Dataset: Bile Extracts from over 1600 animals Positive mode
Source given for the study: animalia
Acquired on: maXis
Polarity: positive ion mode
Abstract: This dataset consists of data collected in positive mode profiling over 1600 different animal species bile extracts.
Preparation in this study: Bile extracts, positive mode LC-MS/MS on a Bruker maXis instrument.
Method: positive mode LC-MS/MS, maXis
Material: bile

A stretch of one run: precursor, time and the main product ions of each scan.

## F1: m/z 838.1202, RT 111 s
strong (>30%): 144.075 622.024
medium (5-30%): 217.095 218.093 623.025
weak (<5%): 171.087 215.079 539.972 621.891 622.947

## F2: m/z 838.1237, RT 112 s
strong (>30%): 622.031
medium (5-30%): 144.075 145.069 217.094 540.021 623.030 624.046
weak (<5%): 218.078 218.098 539.991

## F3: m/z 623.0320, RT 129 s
strong (>30%): 477.990 540.006 558.018 623.033
medium (5-30%): 331.951 393.972 413.975 415.972 455.989 475.995

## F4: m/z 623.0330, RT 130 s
strong (>30%): 477.990 540.007 558.017 623.034
medium (5-30%): 331.950 393.968 413.976 415.971 455.987 475.993

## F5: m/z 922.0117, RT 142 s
strong (>30%): 922.020
medium (5-30%): 195.070 202.038 298.080 301.138

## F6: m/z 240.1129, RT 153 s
strong (>30%): 125.011 141.006
medium (5-30%): 113.011 127.006 143.000 165.045 191.056 193.057 199.070 209.067

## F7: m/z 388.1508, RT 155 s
strong (>30%): 125.009 144.063 162.072
medium (5-30%): 97.023 115.031 141.007 191.058 209.047 266.144 327.068

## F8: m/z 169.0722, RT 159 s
strong (>30%): 169.072
medium (5-30%): 115.052 142.065
weak (<5%): 116.043 126.027 143.063 156.061

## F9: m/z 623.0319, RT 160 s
strong (>30%): 477.988 540.005 558.017 623.033
medium (5-30%): 331.951 393.970 413.975 415.973 455.988 475.994

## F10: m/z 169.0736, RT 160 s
strong (>30%): 169.072
medium (5-30%): 115.047 142.061
weak (<5%): 112.984 125.990 143.058

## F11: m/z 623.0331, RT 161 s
strong (>30%): 477.990 540.007 558.017 623.032
medium (5-30%): 331.950 393.971 413.974 415.973 455.986 475.992

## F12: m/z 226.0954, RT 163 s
strong (>30%): 125.010 127.007
medium (5-30%): 126.015 128.056 141.007 162.048 171.088 179.062 180.064 191.062

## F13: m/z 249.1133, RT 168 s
strong (>30%): 152.024 220.087
medium (5-30%): 154.021 163.029 171.099 185.115 206.072 221.090 222.083 249.114

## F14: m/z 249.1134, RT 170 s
strong (>30%): 152.022 220.086 249.112
medium (5-30%): 125.010 154.021 163.027 206.070 208.081 221.090 222.083

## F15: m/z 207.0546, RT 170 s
strong (>30%): 125.010
medium (5-30%): 116.057 127.009 128.059 129.067 130.065 140.988 151.029 153.068 165.005

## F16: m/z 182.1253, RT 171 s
strong (>30%): 124.046 139.070
medium (5-30%): 96.051 96.078 112.108 126.065 126.986 127.006 140.075 182.128

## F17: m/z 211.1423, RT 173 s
strong (>30%): 98.053 125.010 127.008 138.122 141.005 154.071 167.060 181.019 183.140 194.106

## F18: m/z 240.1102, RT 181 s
strong (>30%): 125.010 127.008
medium (5-30%): 126.014 141.007 143.004 151.025 163.027 179.060 191.058 209.066

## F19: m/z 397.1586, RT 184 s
strong (>30%): 397.163
medium (5-30%): 157.126 213.119 214.084 221.107 231.091 245.093 248.071 271.093 361.184

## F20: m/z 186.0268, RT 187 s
strong (>30%): 167.051 169.032
medium (5-30%): 132.962 133.010 149.041 151.020 168.053 168.981 169.062 170.025

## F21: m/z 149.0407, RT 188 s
strong (>30%): 114.996 133.007
medium (5-30%): 103.045 104.977 116.998 134.002 135.011 138.987 139.972 149.042

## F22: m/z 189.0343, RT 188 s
strong (>30%): 169.032
medium (5-30%): 133.008 149.038 151.020 167.050 170.031
weak (<5%): 169.997 171.030

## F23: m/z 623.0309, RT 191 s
strong (>30%): 477.990 540.006 558.017 623.032
medium (5-30%): 393.970 413.975 415.972 455.987 475.993 541.009

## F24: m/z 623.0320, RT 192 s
strong (>30%): 477.988 540.005 558.016 623.033
medium (5-30%): 393.971 413.976 415.973 455.986 475.995 541.008

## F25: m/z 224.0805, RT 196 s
strong (>30%): 125.011 127.007
medium (5-30%): 115.044 126.016 128.058 144.094 153.071 155.079 164.102 179.058

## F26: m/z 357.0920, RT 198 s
strong (>30%): 221.109 357.089
medium (5-30%): 102.033 205.079 222.114 245.109 246.102 259.125 260.128 275.120

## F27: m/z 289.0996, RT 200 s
strong (>30%): 289.100
medium (5-30%): 139.050 140.055 144.075 145.081 188.069 217.076 249.061 261.062
weak (<5%): 141.052

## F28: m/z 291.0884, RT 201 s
strong (>30%): 289.098 291.087
medium (5-30%): 139.046 140.053 144.078 188.062 217.081
weak (<5%): 170.084 190.040 245.084

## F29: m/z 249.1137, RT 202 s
strong (>30%): 152.024 220.086
medium (5-30%): 154.020 154.075 163.029 182.090 221.089 222.080 227.035 249.116

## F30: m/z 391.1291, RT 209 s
strong (>30%): 259.124 347.141 391.131
medium (5-30%): 149.022 172.071 187.037 199.119 291.119 348.149 361.081

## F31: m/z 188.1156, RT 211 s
strong (>30%): 117.052 132.077
medium (5-30%): 105.067 117.029 118.058 131.062 132.048 133.053 133.078 171.083

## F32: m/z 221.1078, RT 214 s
strong (>30%): 221.108
medium (5-30%): 147.088 164.050
weak (<5%): 105.063 120.073 121.083 132.064 148.090 165.053 166.046

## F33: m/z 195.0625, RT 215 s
strong (>30%): 107.043 121.027 149.019
medium (5-30%): 118.053 135.041 136.051 149.056 150.027
weak (<5%): 117.070 167.030

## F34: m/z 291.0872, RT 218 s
strong (>30%): 291.090
medium (5-30%): 139.046 140.052 190.039 221.111 245.077
weak (<5%): 125.012 211.121 247.077 289.095

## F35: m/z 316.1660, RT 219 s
strong (>30%): 107.043 121.061 126.062 149.057 256.101
medium (5-30%): 121.030 144.078 150.063 257.102 258.116

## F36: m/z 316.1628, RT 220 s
strong (>30%): 107.045 121.060 126.062 149.055 256.105
medium (5-30%): 103.054 122.068 127.064 150.062 257.099

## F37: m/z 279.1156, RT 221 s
strong (>30%): 102.031 130.028 221.107 277.134 279.113
medium (5-30%): 149.020 164.061 192.060 218.115 226.050

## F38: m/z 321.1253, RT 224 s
strong (>30%): 321.124
medium (5-30%): 132.069 173.105 176.067 190.041 205.074 220.098 221.110 303.117 319.156

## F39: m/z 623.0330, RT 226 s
strong (>30%): 477.989 540.007 558.017 623.034
medium (5-30%): 331.952 393.969 413.975 415.971 455.984 475.991

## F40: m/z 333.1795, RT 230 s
strong (>30%): 273.121
medium (5-30%): 132.062 199.124 221.109 227.113 245.128 246.124 273.081 274.124 291.127

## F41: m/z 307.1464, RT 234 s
strong (>30%): 307.145
medium (5-30%): 175.110 206.069 245.101 263.091 263.120 264.100 264.120 289.136 305.146

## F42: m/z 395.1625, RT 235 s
strong (>30%): 221.109 363.135 395.160
medium (5-30%): 205.077 214.053 222.111 246.113 287.119 345.123 364.142

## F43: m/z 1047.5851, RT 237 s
strong (>30%): 460.251 478.260 496.271 497.278 514.282 532.289
medium (5-30%): 335.235 462.266 515.289 536.264

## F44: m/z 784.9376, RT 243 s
strong (>30%): 462.265 516.298 538.280
medium (5-30%): 208.060 337.249 463.268 480.277 498.287 517.303 539.285

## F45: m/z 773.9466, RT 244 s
strong (>30%): 462.266 463.270 516.298
medium (5-30%): 208.061 337.251 464.267 480.277 498.287 499.290 517.301

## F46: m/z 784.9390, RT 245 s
strong (>30%): 462.266 516.300 538.279
medium (5-30%): 208.061 337.250 463.269 480.277 498.287 520.270 539.284

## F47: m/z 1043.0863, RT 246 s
strong (>30%): 462.267 516.299 538.279
medium (5-30%): 463.271 480.276 498.287 517.303 539.282 1031.596 1032.599

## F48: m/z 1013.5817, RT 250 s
strong (>30%): 462.266 516.299
medium (5-30%): 208.062 337.250 463.269 464.265 480.276 498.285 499.293 517.300

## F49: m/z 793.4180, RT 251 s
strong (>30%): 462.266
medium (5-30%): 208.062 337.250 463.268 464.264 480.277 498.286 516.297 517.304 538.279

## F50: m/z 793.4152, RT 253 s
strong (>30%): 337.251 462.265 463.268
medium (5-30%): 208.063 338.249 464.270 480.275 498.286 516.297 538.280

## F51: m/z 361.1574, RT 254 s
strong (>30%): 319.109
medium (5-30%): 126.032 241.093 273.104 283.108 320.112
weak (<5%): 158.115 274.110 321.104 361.155

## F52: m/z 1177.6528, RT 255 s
strong (>30%): 462.266 463.269 498.286 516.298
medium (5-30%): 208.062 337.245 464.277 480.275 499.287 517.302

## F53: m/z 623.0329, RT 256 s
strong (>30%): 477.989 540.006 558.018 623.031
medium (5-30%): 393.968 413.976 415.973 455.986 475.993 541.008

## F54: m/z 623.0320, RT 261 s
strong (>30%): 477.989 540.006 558.016 623.032
medium (5-30%): 393.970 413.975 415.970 455.987 475.993 541.010

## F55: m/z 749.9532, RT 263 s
strong (>30%): 464.281
medium (5-30%): 465.284 466.283 482.292
weak (<5%): 339.265 483.295 500.303

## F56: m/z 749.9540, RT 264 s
strong (>30%): 464.281 465.285
medium (5-30%): 466.282 482.291
weak (<5%): 201.162 208.061 339.267 483.296

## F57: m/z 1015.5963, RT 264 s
strong (>30%): 462.267 463.269 464.280 465.284 516.298 522.286
medium (5-30%): 208.061 337.250 480.270 498.288

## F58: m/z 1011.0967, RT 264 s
strong (>30%): 464.281 465.284 482.292 516.298 522.285
medium (5-30%): 462.268 466.280 498.288 500.303 523.286

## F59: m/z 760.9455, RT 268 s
strong (>30%): 464.281 465.282 522.284
medium (5-30%): 466.280 482.296 486.266 487.269 504.272 505.279 523.291

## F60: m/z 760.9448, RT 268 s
strong (>30%): 464.281 465.286 522.285
medium (5-30%): 466.283 482.291 486.264 487.267 504.280 505.279 523.292
